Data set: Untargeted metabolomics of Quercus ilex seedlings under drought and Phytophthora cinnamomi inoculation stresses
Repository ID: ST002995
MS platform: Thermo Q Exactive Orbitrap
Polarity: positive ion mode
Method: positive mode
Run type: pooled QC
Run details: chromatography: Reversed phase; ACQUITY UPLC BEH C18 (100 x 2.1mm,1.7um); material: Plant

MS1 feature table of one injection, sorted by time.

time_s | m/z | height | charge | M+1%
207 | 317.1020 | 1.4e6 | - | -
207 | 146.0598 | 1.2e6 | - | -
207 | 151.1115 | 1.1e6 | - | -
207 | 411.0890 | 1.0e6 | - | -
208 | 281.0991 | 2.4e6 | - | -
208 | 291.1222 | 1.4e6 | - | -
208 | 291.1176 | 1.3e6 | - | -
208 | 375.0379 | 1.2e6 | 1 | 23
208 | 402.1542 | 1.2e6 | 1 | 40
208 | 291.0447 | 1.1e6 | - | -
208 | 200.0915 | 1.0e6 | - | -
208 | 336.1434 | 8.6e5 | - | -
209 | 121.0646 | 3.1e6 | - | -
209 | 347.1306 | 1.3e6 | - | -
209 | 102.0911 | 1.3e6 | - | -
210 | 165.0544 | 7.1e6 | 1 | 11
210 | 258.1697 | 5.8e6 | 1 | 16
210 | 72.7703 | 2.8e6 | - | -
210 | 455.0983 | 2.7e6 | 2 | 41
210 | 634.0758 | 2.7e6 | 1 | 33
210 | 391.0106 | 1.9e6 | - | -
210 | 503.1908 | 1.6e6 | 1 | 27
210 | 603.1462 | 1.5e6 | - | -
210 | 408.0498 | 1.5e6 | 1 | 22
210 | 235.0936 | 1.4e6 | - | -
210 | 581.1653 | 1.4e6 | - | -
210 | 359.1304 | 1.2e6 | - | -
210 | 427.1015 | 1.2e6 | 1 | 28
210 | 383.0943 | 1.1e6 | - | -
210 | 354.1174 | 9.7e5 | - | -
210 | 118.0860 | 6.1e6 | - | -
210 | 153.0544 | 6.0e6 | 1 | 10
210 | 273.0756 | 5.4e6 | 1 | 17
210 | 391.1570 | 3.1e6 | 1 | 15
210 | 119.0489 | 2.0e6 | - | -
210 | 674.2224 | 1.7e6 | 1 | 41
210 | 151.0387 | 1.4e6 | - | -
210 | 599.1143 | 1.4e6 | - | -
210 | 207.0649 | 1.2e6 | - | -
210 | 135.0438 | 1.2e6 | - | -
210 | 600.1385 | 1.2e6 | 2 | 80
210 | 175.1187 | 1.0e6 | - | -
210 | 327.0262 | 9.1e5 | - | -
211 | 361.0887 | 4.5e6 | 1 | 19
211 | 384.1646 | 2.3e6 | - | -
211 | 156.1017 | 2.1e6 | - | -
211 | 629.1860 | 1.7e6 | 1 | 36
211 | 169.1220 | 1.2e6 | - | -
212 | 227.1249 | 2.8e6 | - | -
212 | 132.9581 | 2.2e6 | - | -
212 | 346.1853 | 1.4e6 | - | -
212 | 173.9845 | 1.2e6 | - | -
212 | 187.1325 | 1.2e6 | - | -
213 | 179.0700 | 3.5e6 | 1 | 11
213 | 331.1020 | 3.0e6 | - | -
213 | 318.1545 | 3.0e6 | - | -
213 | 323.1098 | 2.2e6 | - | -
213 | 261.1306 | 2.1e6 | - | -
213 | 137.0708 | 1.2e6 | - | -
213 | 285.0940 | 1.2e6 | - | -
213 | 453.1390 | 1.0e6 | - | -
213 | 185.1171 | 8.6e5 | - | -
214 | 134.9962 | 3.5e6 | - | -
214 | 137.0595 | 3.3e6 | 1 | 8
214 | 203.1275 | 1.5e6 | - | -
214 | 239.1485 | 1.1e6 | - | -
214 | 243.1199 | 1.1e6 | - | -
214 | 149.9608 | 1.0e6 | - | -
214 | 465.1025 | 9.5e5 | - | -
214 | 595.1436 | 9.1e5 | 1 | 30
214 | 415.1206 | 1.1e6 | - | -
215 | 395.1443 | 2.2e6 | 1 | 20
215 | 163.0751 | 2.1e6 | 1 | 10
215 | 507.1679 | 1.9e6 | - | -
215 | 131.0490 | 1.1e6 | - | -
216 | 361.1100 | 2.2e6 | 1 | 15
216 | 213.0755 | 1.8e6 | - | -
216 | 102.9700 | 1.6e6 | - | -
216 | 227.0911 | 1.4e6 | - | -
216 | 133.0646 | 8.9e5 | - | -
217 | 374.1439 | 1.1e6 | - | -
217 | 548.1757 | 1.1e6 | 1 | 27
217 | 302.1230 | 9.3e5 | - | -
218 | 435.1468 | 1.1e6 | - | -
219 | 563.1542 | 8.4e6 | 1 | 31
219 | 581.1647 | 4.0e6 | 1 | 33
219 | 213.1119 | 3.4e6 | - | -
219 | 325.1254 | 1.7e6 | - | -
219 | 258.1697 | 1.2e6 | - | -
219 | 189.0519 | 2.3e6 | - | -
219 | 427.1569 | 1.5e6 | - | -
220 | 167.0701 | 7.3e6 | 1 | 9
220 | 357.2856 | 3.0e6 | 1 | 20
220 | 442.1492 | 1.5e6 | 1 | 28
220 | 315.0706 | 1.4e6 | - | -
221 | 207.0625 | 1.7e6 | - | -
221 | 389.1414 | 1.5e6 | - | -
222 | 429.2090 | 3.0e6 | 1 | 22
222 | 151.1115 | 1.4e6 | - | -
222 | 227.1249 | 1.4e6 | - | -
